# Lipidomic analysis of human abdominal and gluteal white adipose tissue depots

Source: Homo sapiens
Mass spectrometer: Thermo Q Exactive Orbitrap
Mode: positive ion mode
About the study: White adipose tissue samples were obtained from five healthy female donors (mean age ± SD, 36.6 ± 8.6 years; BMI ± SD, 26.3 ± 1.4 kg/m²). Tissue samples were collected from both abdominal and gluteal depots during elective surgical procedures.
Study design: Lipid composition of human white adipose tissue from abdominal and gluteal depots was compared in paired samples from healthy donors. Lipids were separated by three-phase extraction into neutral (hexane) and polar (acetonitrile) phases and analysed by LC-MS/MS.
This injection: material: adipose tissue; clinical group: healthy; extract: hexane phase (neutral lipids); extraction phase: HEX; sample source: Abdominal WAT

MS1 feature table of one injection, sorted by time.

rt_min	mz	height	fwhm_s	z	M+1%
0.32	667.983	3.3e4	24	-	-
0.36	425.367	2.9e4	30	-	-
0.41	508.370	3.4e4	24	-	-
0.41	618.350	3.2e4	13	-	-
0.45	321.886	3.1e4	30	-	-
0.45	517.394	2.8e4	16	-	-
0.50	653.556	3.0e4	16	-	-
0.50	402.359	3.0e4	13	-	-
0.50	360.239	3.0e4	19	-	-
0.50	544.387	2.8e4	27	-	-
0.54	287.149	3.4e4	27	-	-
0.54	287.222	2.8e4	16	-	-
0.63	766.620	3.3e4	13	-	-
0.63	460.293	3.3e4	13	-	-
0.76	476.307	1.5e6	8	-	-
0.76	520.334	8.7e5	8	-	-
0.76	316.212	6.6e5	11	-	-
0.76	564.360	4.8e5	8	-	-
0.76	430.915	3.6e5	11	-	-
0.76	362.927	3.0e5	11	-	-
0.76	608.387	3.0e5	11	-	-
0.76	652.413	2.3e5	8	-	-
0.76	330.228	1.6e5	19	-	-
0.81	327.202	1.7e6	11	-	-
0.81	261.112	1.7e6	13	-	-
0.81	284.207	1.3e6	8	-	-
0.81	326.198	3.3e5	8	-	-
0.81	284.188	2.7e5	8	-	-
0.81	328.214	2.1e5	10	-	-
0.81	272.186	7.5e4	13	-	-
0.81	286.202	6.9e4	35	-	-
0.85	270.192	1.6e6	10	-	-
0.85	402.271	1.5e6	8	-	-
0.85	342.213	1.3e6	10	1	15
0.85	298.187	1.1e6	10	-	-
0.85	386.239	1.0e6	10	-	-
0.85	312.202	9.4e5	8	-	-
0.85	341.229	6.4e5	10	-	-
0.85	328.234	5.9e5	10	-	-
0.85	273.168	5.1e5	13	-	-
0.85	298.223	3.7e5	8	-	-
0.85	430.266	3.7e5	10	-	-
0.85	400.255	2.9e5	16	-	-
0.85	372.260	2.4e5	10	-	-
0.85	300.278	2.4e5	13	-	-
0.85	261.222	2.3e5	13	-	-
0.85	258.207	1.0e5	24	-	-
0.90	268.212	9.7e5	11	-	-
0.90	252.217	7.9e5	8	-	-
0.90	255.158	5.7e5	11	-	-
0.90	299.111	5.2e5	8	-	-
0.90	309.228	4.4e5	11	-	-
0.90	293.197	2.3e5	13	-	-
0.90	267.160	1.1e5	35	-	-
0.94	277.129	2.0e5	16	-	-
0.94	310.223	8.9e4	16	-	-
0.94	255.945	6.9e4	16	-	-
0.99	262.129	1.0e6	11	-	-
0.99	262.238	7.3e5	16	-	-
0.99	299.185	2.0e5	27	-	-
0.99	342.301	9.7e4	16	-	-
0.99	527.368	9.0e4	208	-	-
0.99	251.165	8.2e4	29	-	-
0.99	313.201	7.3e4	30	-	-
0.99	309.169	5.9e4	24	-	-
1.03	300.290	1.5e6	14	1	18
1.03	304.300	9.6e5	11	1	26
1.03	376.306	8.0e5	11	1	18
1.03	357.148	7.5e5	11	-	-
1.03	290.269	7.5e5	11	-	-
1.03	414.286	6.2e5	8	-	-
1.03	371.163	6.2e5	14	-	-
1.03	318.281	5.1e5	8	1	30
1.03	326.197	4.5e5	14	-	-
1.03	343.296	4.4e5	8	-	-
1.03	341.196	4.1e5	11	-	-
1.03	460.271	4.1e5	16	-	-
1.03	311.186	3.7e5	11	-	-
1.03	371.327	3.5e5	11	-	-
1.03	415.212	3.5e5	8	-	-
1.03	468.391	3.3e5	14	1	25
1.03	354.228	3.1e5	14	-	-
1.03	356.244	2.9e5	11	-	-
1.03	267.123	2.8e5	11	-	-
1.03	512.417	2.7e5	16	1	24
1.03	432.239	2.7e5	8	-	-
1.03	329.006	2.7e5	11	-	-
1.03	642.471	2.7e5	8	-	-
1.03	265.180	2.5e5	24	-	-
1.03	295.191	2.4e5	11	-	-
1.03	460.294	2.3e5	11	-	-
1.03	474.307	2.2e5	13	-	-
1.03	271.189	2.2e5	16	-	-
1.03	343.132	2.1e5	8	-	-
1.03	682.364	2.1e5	11	-	-
1.03	548.347	2.0e5	8	-	-
1.03	385.179	1.9e5	14	-	-
1.03	285.134	1.9e5	14	-	-
1.03	288.254	1.8e5	16	-	-
1.03	294.264	1.8e5	8	-	-
1.03	337.201	1.7e5	11	-	-
1.03	504.321	1.7e5	8	-	-
1.03	255.196	1.7e5	14	-	-
1.03	336.311	1.6e5	14	-	-
1.03	382.259	1.4e5	16	-	-
1.03	774.550	1.4e5	13	-	-
1.03	302.233	1.2e5	29	-	-
1.03	358.296	1.1e5	11	-	-
1.03	491.113	1.1e5	11	-	-
1.03	395.790	1.1e5	16	-	-
1.03	448.292	1.1e5	11	-	-
1.03	674.507	9.8e4	8	-	-
1.03	592.374	9.8e4	11	-	-
1.03	386.254	9.7e4	27	-	-
1.03	323.185	9.6e4	35	-	-
1.03	331.003	8.5e4	19	-	-
1.03	316.285	8.4e4	14	-	-
1.03	370.223	8.4e4	19	-	-
1.03	505.856	8.3e4	16	-	-
1.03	256.264	7.5e4	24	-	-
1.03	295.154	7.3e4	24	-	-
1.03	360.239	6.3e4	35	-	-
1.03	329.252	6.2e4	149	-	-
1.03	316.249	6.2e4	27	-	-
1.03	659.514	6.1e4	29	-	-
1.03	284.223	6.1e4	51	-	-
1.03	667.481	6.0e4	27	-	-
1.03	297.207	5.9e4	141	-	-
1.03	492.866	5.5e4	45	-	-
1.03	362.254	5.5e4	72	-	-
1.07	330.337	3.9e5	16	1	24
1.07	375.322	3.8e5	14	-	-
1.07	392.265	2.1e5	16	-	-
1.07	332.280	1.3e5	11	-	-
1.07	429.122	1.2e5	11	-	-
1.07	689.494	5.3e4	24	-	-
1.07	328.285	4.3e4	22	-	-
1.17	298.202	7.1e5	11	-	-
1.17	310.202	4.5e5	11	-	-
1.17	293.175	1.8e5	13	-	-
1.17	269.175	1.2e5	48	-	-
1.17	297.170	1.0e5	21	-	-
1.17	274.202	8.2e4	19	-	-
1.17	302.197	6.6e4	40	-	-
1.21	342.228	2.5e5	11	-	-
1.21	370.259	1.0e5	27	-	-
1.21	372.239	9.3e4	24	-	-
1.21	314.233	7.2e4	43	-	-
1.21	598.507	4.9e4	136	-	-
1.21	280.838	4.6e4	16	-	-
1.21	307.248	4.0e4	11	-	-
1.21	640.587	3.9e4	16	-	-
1.25	268.865	5.8e4	59	-	-
1.25	270.862	3.9e4	37	-	-
1.25	328.821	3.2e4	13	-	-
1.30	283.191	4.8e5	13	1	17
1.30	300.218	2.2e5	13	-	-
1.30	325.202	1.8e5	40	-	-
1.30	527.870	4.4e4	16	-	-
1.34	323.222	3.9e5	13	-	-
1.34	356.244	3.2e5	13	-	-
1.34	299.176	8.2e4	11	-	-
1.34	391.210	5.8e4	16	-	-
1.39	325.163	1.6e6	8	-	-
1.39	348.239	1.1e6	8	-	-
1.39	341.137	5.5e5	8	-	-
1.39	316.155	1.2e5	8	-	-
1.39	384.275	1.1e5	21	-	-
1.39	340.864	6.1e4	83	-	-
1.39	310.210	6.0e4	21	-	-
1.39	385.813	5.4e4	120	-	-
1.39	440.318	5.2e4	56	-	-
1.39	668.469	4.6e4	35	-	-
1.39	263.201	4.2e4	27	-	-
1.43	284.850	9.4e4	59	-	-
1.43	528.392	5.0e4	19	-	-
1.43	503.415	4.6e4	43	-	-
1.43	792.709	4.5e4	96	-	-
1.43	342.264	4.3e4	83	-	-
1.43	252.204	3.8e4	45	-	-
1.48	337.238	4.4e5	11	-	-
1.48	281.175	4.3e5	11	-	-
1.48	285.207	1.1e5	575	-	-
1.48	263.165	9.6e4	45	-	-
1.48	642.472	9.5e4	328	-	-
1.48	408.852	8.1e4	77	-	-
1.48	280.891	7.2e4	189	-	-
1.48	368.823	7.0e4	141	-	-
1.48	698.594	6.9e4	70	-	-
1.48	306.243	6.3e4	51	-	-
1.48	356.290	6.1e4	131	-	-
1.48	329.280	5.7e4	128	-	-
1.48	862.751	5.6e4	133	-	-
1.48	336.852	5.4e4	70	-	-
1.48	862.786	5.1e4	21	-	-
1.48	294.868	4.8e4	43	-	-
1.48	297.898	4.5e4	51	-	-
1.48	319.225	4.5e4	88	-	-
1.48	420.825	4.5e4	61	-	-
1.48	388.306	3.6e4	30	-	-
1.48	797.744	3.6e4	46	-	-
1.48	314.241	3.5e4	21	-	-
1.52	337.201	3.5e5	11	-	-
1.52	339.217	3.0e5	13	-	-
1.52	680.482	7.2e4	232	-	-
1.52	275.201	6.6e4	187	-	-
1.52	319.880	5.3e4	67	-	-
1.52	656.582	4.9e4	40	-	-
1.52	353.842	3.9e4	27	-	-
1.52	287.222	3.8e4	19	-	-
1.52	484.345	3.6e4	24	-	-
1.52	453.801	3.3e4	24	-	-
1.56	293.175	1.1e6	11	1	19
1.56	312.254	6.2e5	13	1	26
1.56	338.233	3.3e5	11	-	-
1.56	289.178	2.1e5	8	-	-
1.56	362.866	1.3e5	354	-	-
1.56	340.285	4.4e4	75	-	-
1.56	352.837	4.1e4	48	-	-
1.61	335.126	1.8e6	11	1	21
1.61	351.100	9.3e5	8	-	-
1.61	329.233	1.0e5	16	-	-
1.61	346.259	8.3e4	21	-	-
1.61	476.839	4.0e4	45	-	-
1.66	350.893	1.4e5	144	-	-
1.66	282.906	8.0e4	99	-	-
1.66	372.275	6.3e4	19	-	-
1.66	602.932	4.6e4	24	-	-
1.66	404.840	3.5e4	22	-	-
1.70	269.248	2.6e5	14	-	-
1.70	286.949	5.4e4	112	-	-
1.70	323.932	4.4e4	53	-	-
1.74	270.215	8.7e4	251	-	-
1.74	284.908	6.9e4	120	-	-
1.74	492.866	4.5e4	35	-	-
1.79	267.173	8.8e5	11	1	14
1.79	464.287	1.9e5	11	-	-
1.79	624.443	5.6e4	56	-	-
1.79	294.215	4.8e4	51	-	-
1.79	460.270	3.8e4	16	-	-
1.79	322.903	3.0e4	24	-	-
1.83	324.217	1.5e6	11	1	20
1.83	317.116	7.5e5	11	-	-
1.83	435.871	4.2e4	64	-	-
1.83	262.926	3.9e4	48	-	-
1.83	603.535	2.9e4	21	-	-
1.88	421.233	4.5e5	11	-	-
1.88	444.310	4.5e5	11	-	-
1.88	273.185	1.2e5	13	-	-
1.88	532.386	7.4e4	224	-	-
1.88	351.254	4.5e4	27	-	-
1.88	426.325	3.4e4	24	-	-
1.88	836.736	3.2e4	27	-	-
1.92	336.196	1.0e5	16	-	-
1.92	257.175	6.0e4	40	-	-
1.92	404.338	3.9e4	46	-	-
1.97	400.306	7.3e4	32	-	-
1.97	386.290	6.8e4	13	-	-
1.97	732.549	6.8e4	21	-	-
2.01	688.522	1.0e5	24	-	-
2.01	444.333	8.4e4	27	-	-
2.01	356.279	7.5e4	120	-	-
2.01	254.139	3.6e4	27	-	-
2.06	644.496	1.8e5	16	1	39
2.06	379.857	6.7e4	181	-	-
2.06	544.387	3.9e4	27	-	-
2.06	399.359	3.3e4	27	-	-
2.10	600.469	3.0e5	19	1	34
2.10	722.507	1.0e5	16	-	-
2.10	554.419	9.3e4	261	-	-
2.10	311.186	3.4e4	29	-	-
2.15	728.517	7.0e5	565	1	44
2.15	556.443	4.8e5	16	1	31
2.15	678.480	2.1e5	16	1	34
2.15	466.364	5.5e4	91	-	-
2.15	367.249	5.3e4	19	-	-
2.15	586.542	4.1e4	67	-	-
2.15	287.149	3.9e4	29	-	-
2.19	596.438	1.4e6	680	-	-
2.19	772.544	4.4e5	570	-	-
2.19	634.454	4.3e5	16	1	44
2.19	641.468	4.2e5	538	-	-
2.19	340.249	1.1e5	16	-	-
2.19	686.497	9.4e4	253	-	-
2.19	486.869	6.5e4	101	-	-
2.19	482.857	3.8e4	56	-	-
2.23	590.428	8.7e5	16	1	37
2.23	512.417	7.1e5	19	1	29
2.23	279.196	8.3e4	37	-	-
2.23	325.238	8.1e4	40	-	-
2.23	270.316	5.7e4	45	-	-
2.23	316.212	4.4e4	19	-	-
2.23	388.306	3.8e4	35	-	-
2.28	546.402	1.8e6	16	1	32
2.28	468.391	9.7e5	16	1	26
2.28	425.216	7.6e5	11	-	-
2.28	403.234	7.3e5	11	-	-
2.28	448.292	4.4e5	11	-	-
2.28	418.881	9.5e4	165	-	-
2.28	377.310	6.7e4	173	-	-
2.28	316.249	3.4e4	24	-	-
2.32	597.442	4.9e5	554	1	21
2.32	369.264	9.5e4	19	-	-
2.32	507.331	5.5e4	11	-	-
2.32	652.413	5.1e4	72	-	-
2.37	424.364	1.3e6	16	1	24
2.37	323.222	1.6e5	21	-	-
2.37	287.222	1.3e5	13	-	-
2.37	531.410	4.6e4	32	-	-
2.37	453.399	3.8e4	27	-	-
2.37	426.325	3.8e4	16	-	-
2.41	380.338	8.6e5	16	1	20
2.41	363.311	2.5e5	16	-	-
2.41	486.380	1.9e5	19	1	31
2.41	441.322	1.8e5	16	-	-
2.41	463.304	9.1e4	16	-	-
2.41	385.294	4.8e4	11	-	-
2.46	640.464	1.2e6	565	-	-
2.46	420.333	7.1e5	530	-	-
2.46	271.155	9.8e4	21	-	-
2.46	293.248	9.5e4	16	-	-
2.46	458.335	6.4e4	11	-	-
2.46	668.469	5.4e4	48	-	-
2.46	527.869	5.2e4	16	-	-
2.46	646.454	5.1e4	16	-	-
2.46	315.180	4.7e4	21	-	-
2.46	865.770	4.5e4	117	-	-
2.46	862.785	4.0e4	29	-	-
2.50	397.296	5.6e5	16	1	26
2.50	336.311	3.7e5	19	1	20
2.50	442.354	2.9e5	16	-	-
2.50	816.570	2.5e5	557	-	-
2.50	340.249	2.4e5	13	-	-
2.50	419.278	1.6e5	16	-	-
2.50	368.280	1.1e5	21	-	-
2.50	312.226	6.5e4	173	-	-
2.50	611.546	5.1e4	99	-	-
2.50	345.264	4.4e4	99	-	-
2.50	545.462	4.3e4	91	-	-
2.54	552.412	1.4e6	559	1	32
2.54	398.327	4.3e5	16	1	27
2.54	307.191	3.7e5	11	-	-
2.54	375.251	2.8e5	16	-	-
2.54	376.307	2.8e5	288	-	-
2.54	439.315	2.5e5	466	-	-
2.54	352.248	2.1e5	16	-	-
2.54	320.317	5.3e4	11	-	-
2.59	388.262	1.5e6	11	1	19
2.59	508.386	1.3e6	701	1	31
2.59	326.269	1.2e5	19	-	-
2.59	586.542	4.8e4	45	-	-
2.63	421.336	1.8e5	264	-	-
2.63	331.225	1.8e5	16	-	-
2.63	608.387	5.8e4	136	-	-
2.63	656.582	3.8e4	32	-	-
2.68	311.295	2.7e5	11	-	-
2.68	356.353	1.1e5	13	-	-
2.68	299.222	1.1e5	16	-	-
2.68	398.174	4.0e4	40	-	-
2.72	448.416	1.2e5	11	-	-
2.72	624.442	6.9e4	90	2	75
2.72	450.322	6.2e4	40	-	-
2.77	706.454	9.2e4	11	-	-
2.81	251.047	6.1e5	13	1	14
2.81	408.231	3.2e5	13	-	-
2.81	363.172	9.9e4	24	-	-
2.81	385.155	9.1e4	13	-	-
2.81	351.254	4.4e4	37	-	-
2.81	306.243	3.8e4	24	-	-
2.85	321.243	1.7e5	11	-	-
2.85	428.338	9.0e4	19	-	-
2.85	448.364	4.9e4	56	-	-
2.90	690.459	1.3e5	11	-	-
2.90	508.190	6.8e4	21	-	-
2.90	384.312	6.5e4	45	-	-
2.90	371.102	5.2e4	21	-	-
2.90	260.158	4.3e4	24	-	-
2.90	252.217	4.1e4	101	-	-
2.90	379.917	3.9e4	40	-	-
2.94	463.132	1.7e5	29	-	-
2.94	536.892	7.4e4	101	-	-
2.94	492.867	7.1e4	88	-	-
2.94	356.389	6.8e4	117	-	-
2.94	386.290	6.7e4	21	-	-
2.94	602.931	6.3e4	69	-	-
2.94	513.096	6.2e4	88	-	-
2.94	485.114	4.6e4	19	-	-
2.94	453.399	4.2e4	13	-	-
2.99	570.458	4.1e5	227	1	33
2.99	323.222	1.7e5	13	-	-
2.99	544.386	1.2e5	16	-	-
2.99	311.186	7.5e4	16	-	-
2.99	331.003	4.8e4	37	-	-
2.99	508.370	4.0e4	77	-	-
3.03	358.369	4.9e5	69	-	-
3.03	604.443	2.5e5	13	-	-
3.03	530.349	1.0e5	11	-	-
3.03	558.905	6.9e4	141	-	-
3.03	580.918	6.6e4	72	-	-
3.03	703.541	6.4e4	130	-	-
